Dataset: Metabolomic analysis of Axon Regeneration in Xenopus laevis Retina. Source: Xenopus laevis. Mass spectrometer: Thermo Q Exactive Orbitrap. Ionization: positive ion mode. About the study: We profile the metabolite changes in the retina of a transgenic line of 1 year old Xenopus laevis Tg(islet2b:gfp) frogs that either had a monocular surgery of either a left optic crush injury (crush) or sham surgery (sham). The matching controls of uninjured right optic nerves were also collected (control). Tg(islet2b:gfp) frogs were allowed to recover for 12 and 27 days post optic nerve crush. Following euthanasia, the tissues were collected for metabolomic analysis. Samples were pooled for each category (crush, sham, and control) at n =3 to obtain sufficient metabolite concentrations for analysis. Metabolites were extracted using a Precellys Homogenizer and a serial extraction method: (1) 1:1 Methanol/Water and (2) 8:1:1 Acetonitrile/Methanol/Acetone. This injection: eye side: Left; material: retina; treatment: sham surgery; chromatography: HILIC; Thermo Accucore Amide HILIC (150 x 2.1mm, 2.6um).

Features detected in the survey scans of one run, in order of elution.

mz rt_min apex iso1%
239.1483 1.29 1.3e5 -
746.5605 1.29 1.3e5 -
545.4011 1.29 1.3e5 -
660.4874 1.29 1.3e5 -
286.3096 1.29 1.3e5 -
496.4194 1.29 1.3e5 -
414.3358 1.29 1.3e5 -
87.1002 1.37 3.6e5 -
95.0607 1.37 3.5e5 -
85.0764 1.37 2.7e5 -
87.0921 1.37 2.3e5 -
81.0452 1.37 1.9e5 -
607.3802 1.37 1.3e5 -
773.4428 1.37 1.2e5 -
461.2858 1.37 1.0e5 -
198.0972 1.44 8.7e5 -
346.3093 1.44 7.8e5 25
97.0763 1.44 6.5e5 -
256.1747 1.44 4.6e5 11
440.4085 1.44 4.4e5 -
168.1127 1.44 4.4e5 10
125.1072 1.44 4.2e5 -
374.2612 1.44 3.8e5 -
460.2678 1.44 3.6e5 34
342.2628 1.44 2.4e5 -
391.1921 1.44 2.3e5 28
474.2674 1.44 2.2e5 -
212.1487 1.44 2.1e5 -
324.1501 1.44 2.0e5 23
100.1123 1.44 1.9e5 -
102.1279 1.44 1.9e5 -
85.0764 1.44 1.9e5 -
286.3095 1.44 1.8e5 19
432.2368 1.44 1.8e5 -
368.4239 1.44 1.7e5 27
326.3771 1.44 1.7e5 -
134.0791 1.44 1.7e5 -
179.0633 1.44 1.6e5 -
193.1331 1.44 1.5e5 -
484.1674 1.44 1.5e5 -
424.3619 1.44 1.5e5 22
153.1383 1.44 1.5e5 -
207.0747 1.44 1.5e5 -
394.3516 1.44 1.4e5 -
95.0607 1.44 1.4e5 -
468.4397 1.44 1.3e5 21
268.2110 1.44 1.3e5 -
240.1798 1.44 1.3e5 -
81.0452 1.44 1.3e5 -
119.0854 1.44 1.3e5 -
312.3615 1.44 1.2e5 -
219.0945 1.44 1.2e5 -
87.0921 1.44 1.2e5 -
123.0790 1.44 1.2e5 -
709.4903 1.44 1.1e5 -
301.2041 1.44 1.1e5 -
411.1608 1.44 1.0e5 35
372.2419 1.44 9.0e4 35
91.0544 1.44 8.8e4 -
380.3358 1.44 8.6e4 -
146.1172 1.46 7.8e5 -
261.1301 1.46 6.4e5 10
305.1561 1.46 6.4e5 14
217.1041 1.46 6.0e5 -
167.1539 1.46 5.8e5 11
282.3147 1.46 5.4e5 20
256.2991 1.46 5.2e5 19
132.1017 1.46 5.2e5 -
300.3252 1.46 4.6e5 -
180.0585 1.46 4.4e5 11
206.0822 1.46 4.4e5 -
123.0552 1.46 3.7e5 -
348.3250 1.46 2.9e5 24
141.1019 1.46 2.8e5 -
321.1301 1.46 2.7e5 12
146.9800 1.46 2.7e5 -
273.1664 1.46 2.4e5 -
277.1041 1.46 2.4e5 -
298.3459 1.46 2.3e5 -
118.0862 1.46 2.2e5 -
296.2939 1.46 2.2e5 -
365.1561 1.46 2.2e5 -
118.1226 1.46 2.1e5 -
641.3644 1.46 1.9e5 -
597.3381 1.46 1.9e5 -
398.2403 1.46 1.9e5 -
409.1822 1.46 1.9e5 -
453.1660 1.46 1.8e5 -
132.0030 1.46 1.8e5 -
195.1222 1.46 1.7e5 -
173.1069 1.46 1.5e5 -
233.0780 1.46 1.4e5 -
312.2887 1.46 1.3e5 -
116.1070 1.46 1.3e5 -
388.3925 1.46 1.3e5 -
685.3904 1.46 1.3e5 42
547.3591 1.46 1.2e5 -
553.3121 1.46 1.2e5 -
169.1331 1.46 1.2e5 -
591.3853 1.46 1.1e5 -
